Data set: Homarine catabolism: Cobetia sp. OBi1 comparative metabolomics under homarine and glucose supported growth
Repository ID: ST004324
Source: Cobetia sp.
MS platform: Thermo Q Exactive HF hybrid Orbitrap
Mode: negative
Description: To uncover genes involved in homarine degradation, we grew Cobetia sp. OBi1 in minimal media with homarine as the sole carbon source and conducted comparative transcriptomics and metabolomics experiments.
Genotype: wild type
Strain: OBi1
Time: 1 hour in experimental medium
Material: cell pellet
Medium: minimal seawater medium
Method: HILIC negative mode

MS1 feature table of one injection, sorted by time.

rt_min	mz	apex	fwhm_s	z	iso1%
7.58	116.034	3.4e4	13	-	-
7.58	374.028	3.3e4	19	-	-
7.59	218.896	2.3e5	41	-	-
7.59	129.055	5.7e4	23	-	-
7.59	258.783	5.2e4	31	-	-
7.59	206.101	4.2e4	20	-	-
7.59	319.049	3.9e4	11	-	-
7.61	392.820	1.4e5	44	-	-
7.61	301.889	6.0e4	45	-	-
7.64	158.844	1.0e5	30	-	-
7.64	307.678	8.9e4	53	-	-
7.64	173.083	6.1e4	9	-	-
7.64	347.000	3.8e4	18	-	-
7.66	266.090	2.7e5	20	1	13
7.66	220.894	1.4e5	40	-	-
7.66	205.900	1.2e5	23	-	-
7.66	80.902	5.5e4	36	-	-
7.66	309.083	3.3e4	4	-	-
7.66	231.934	3.1e4	19	-	-
7.68	122.035	1.6e5	6	-	-
7.68	134.035	1.4e5	12	-	-
7.68	118.040	1.4e5	6	-	-
7.68	216.898	1.3e5	42	-	-
7.68	162.067	7.4e4	10	-	-
7.68	108.056	6.0e4	12	-	-
7.68	227.970	5.4e4	34	-	-
7.68	303.887	5.1e4	32	-	-
7.68	345.878	4.7e4	12	-	-
7.68	94.962	4.5e4	128	-	-
7.68	190.073	3.4e4	10	-	-
7.69	160.842	2.2e5	28	-	-
7.69	135.030	4.6e4	24	-	-
7.71	138.066	9.0e4	13	-	-
7.71	94.913	6.1e4	15	-	-
7.71	65.997	6.0e4	10	-	-
7.71	179.844	5.6e4	27	-	-
7.71	142.050	3.6e4	39	-	-
7.73	61.017	1.1e5	16	-	-
7.73	233.932	5.9e4	26	-	-
7.75	256.879	1.7e5	70	-	-
7.75	61.002	1.7e5	5	-	-
7.75	207.899	5.5e4	24	-	-
7.75	372.030	4.3e4	19	-	-
7.76	145.051	2.4e5	13	-	-
7.76	121.051	1.4e5	10	-	-
7.76	148.051	1.4e5	12	-	-
7.76	163.062	1.3e5	5	-	-
7.76	133.051	1.2e5	10	-	-
7.76	95.024	1.1e5	12	-	-
7.76	147.067	8.7e4	22	-	-
7.76	108.019	8.5e4	24	-	-
7.76	90.009	8.5e4	8	-	-
7.76	177.077	6.0e4	10	-	-
7.76	134.071	5.8e4	6	-	-
7.76	149.046	5.5e4	10	-	-
7.76	127.050	3.3e4	10	-	-
7.78	222.765	2.4e5	53	-	-
7.78	120.056	1.9e5	7	-	-
7.78	131.035	1.7e5	13	-	-
7.78	130.040	1.5e5	12	-	-
7.78	162.840	1.2e5	29	-	-
7.78	159.067	1.1e5	11	-	-
7.78	157.051	1.0e5	16	-	-
7.78	203.903	6.2e4	19	-	-
7.78	144.056	6.0e4	12	-	-
7.78	374.869	5.5e4	12	-	-
7.78	146.071	5.4e4	9	-	-
7.78	172.062	4.9e4	12	-	-
7.78	198.799	3.9e4	16	-	-
7.80	299.685	2.1e5	48	-	-
7.80	157.011	5.5e4	70	-	-
7.80	225.972	5.1e4	34	-	-
7.80	96.911	4.5e4	14	-	-
7.80	103.014	4.1e4	40	-	-
7.81	436.833	3.6e4	28	-	-
7.81	139.937	3.5e4	11	-	-
7.83	167.851	2.7e5	58	-	-
7.83	61.027	6.4e4	58	-	-
7.83	292.005	6.0e4	68	-	-
7.83	376.867	5.5e4	36	-	-
7.83	227.125	5.3e4	33	-	-
7.83	80.929	5.2e4	45	-	-
7.83	296.689	4.0e4	32	-	-
7.83	159.011	3.1e4	20	-	-
7.85	255.882	2.1e5	70	1	18
7.85	61.115	1.3e5	14	-	-
7.85	354.878	1.2e5	35	-	-
7.85	220.767	8.9e4	55	-	-
7.85	227.129	6.5e4	43	-	-
7.85	212.133	5.9e4	53	-	-
7.85	181.842	5.2e4	36	-	-
7.85	283.629	4.7e4	53	-	-
7.85	343.881	4.0e4	19	-	-
7.85	358.858	3.4e4	11	-	-
7.87	224.763	1.7e5	50	-	-
7.87	360.872	1.3e5	33	-	-
7.87	171.847	1.3e5	56	-	-
7.87	390.822	8.6e4	39	-	-
7.87	298.686	4.8e4	32	-	-
7.87	334.856	4.1e4	43	-	-
7.87	410.837	4.1e4	9	-	-
7.87	117.091	3.8e4	33	-	-
7.88	61.027	7.7e4	67	-	-
7.90	137.940	1.5e5	174	-	-
7.90	211.277	3.4e4	16	-	-
7.90	78.931	3.2e4	19	-	-
7.90	212.877	3.1e4	7	-	-
7.94	67.029	5.6e4	7	-	-
7.95	96.984	2.2e5	473	-	-
7.95	496.854	3.1e4	11	-	-
7.95	284.733	3.0e4	8	-	-
7.97	184.822	2.3e5	53	-	-
7.97	100.984	1.7e5	177	-	-
7.97	434.836	3.9e4	29	-	-
7.97	187.097	3.4e4	7	-	-
7.97	204.961	3.2e4	5	-	-
7.97	460.782	3.2e4	23	-	-
7.99	180.826	2.2e5	57	-	-
7.99	253.884	2.0e5	70	-	-
7.99	333.859	7.1e4	33	-	-
7.99	290.007	5.9e4	68	-	-
8.00	61.116	1.1e5	12	-	-
8.00	129.030	5.0e4	52	-	-
8.00	118.910	3.7e4	35	-	-
8.00	187.072	3.0e4	12	-	-
8.02	115.075	2.1e5	118	-	-
8.02	61.036	5.7e4	36	-	-
8.02	258.081	3.1e4	10	-	-
8.04	61.017	1.4e5	9	-	-
8.04	226.761	5.2e4	44	-	-
8.04	179.056	4.8e4	34	-	-
8.04	129.060	3.0e4	40	-	-
8.06	113.060	3.7e4	28	-	-
8.09	140.985	1.4e5	96	-	-
8.09	157.061	7.0e4	11	-	-
8.09	143.034	4.2e4	30	-	-
8.11	410.837	5.3e4	25	-	-
8.11	174.954	4.7e4	29	-	-
8.11	122.024	3.1e4	11	-	-
8.11	173.082	3.0e4	10	-	-
8.14	303.887	3.3e4	20	-	-
8.16	324.003	8.7e4	17	-	-
8.16	408.839	4.7e4	22	-	-
8.16	143.071	3.9e4	9	-	-
8.17	61.001	2.0e5	16	-	-
8.19	243.075	3.1e4	19	-	-
8.21	288.084	7.6e4	14	-	-
8.21	194.939	5.4e4	20	-	-
8.21	94.997	3.2e4	17	-	-
8.22	61.115	1.4e5	19	-	-
8.22	61.998	1.0e5	17	-	-
8.22	322.004	9.8e4	16	-	-
8.22	264.060	5.4e4	12	-	-
8.22	212.878	4.0e4	20	-	-
8.24	261.729	7.5e4	12	-	-
8.24	115.014	3.0e4	10	-	-
8.26	155.082	4.4e4	9	-	-
8.26	189.077	3.1e4	25	-	-
8.27	125.899	1.3e5	28	-	-
8.27	76.987	4.2e4	11	-	-
8.29	257.734	1.5e5	12	-	-
8.29	65.013	1.2e5	20	-	-
8.31	300.009	2.4e5	26	-	-
8.31	346.872	8.7e4	11	-	-
8.31	348.870	6.2e4	21	-	-
8.31	227.129	5.9e4	32	-	-
8.31	280.052	5.5e4	11	-	-
8.31	127.896	5.4e4	19	-	-
8.31	117.091	4.1e4	23	-	-
8.31	259.986	3.9e4	12	-	-
8.32	259.732	1.5e5	14	-	-
8.32	101.023	1.2e5	69	-	-
8.32	255.736	7.2e4	13	-	-
8.34	278.055	1.5e5	15	-	-
8.34	180.812	9.5e4	18	-	-
8.34	212.017	6.3e4	144	-	-
8.34	158.016	4.7e4	43	-	-
8.36	138.874	1.7e5	29	-	-
8.36	176.817	1.2e5	20	-	-
8.36	211.786	1.0e5	12	-	-
8.36	211.276	4.0e4	20	-	-
8.36	227.126	3.9e4	15	-	-
8.37	213.783	2.1e5	14	-	-
8.37	217.778	4.2e4	12	-	-
8.37	88.039	3.4e4	9	-	-
8.39	178.815	1.7e5	20	-	-
8.39	215.781	1.3e5	11	-	-
8.39	61.004	5.5e4	37	-	-
8.39	162.067	3.9e4	9	-	-
8.39	301.012	3.4e4	17	-	-
8.40	93.008	6.6e4	13	-	-
8.44	314.924	3.9e4	23	-	-
8.45	174.906	2.5e5	23	-	-
8.45	124.121	1.7e5	28	-	-
8.45	136.012	8.3e4	15	-	-
8.45	312.926	5.5e4	23	-	-
8.45	61.036	5.0e4	22	-	-
8.47	213.074	1.9e5	6	-	-
8.47	136.877	1.7e5	28	-	-
8.47	189.016	7.1e4	19	-	-
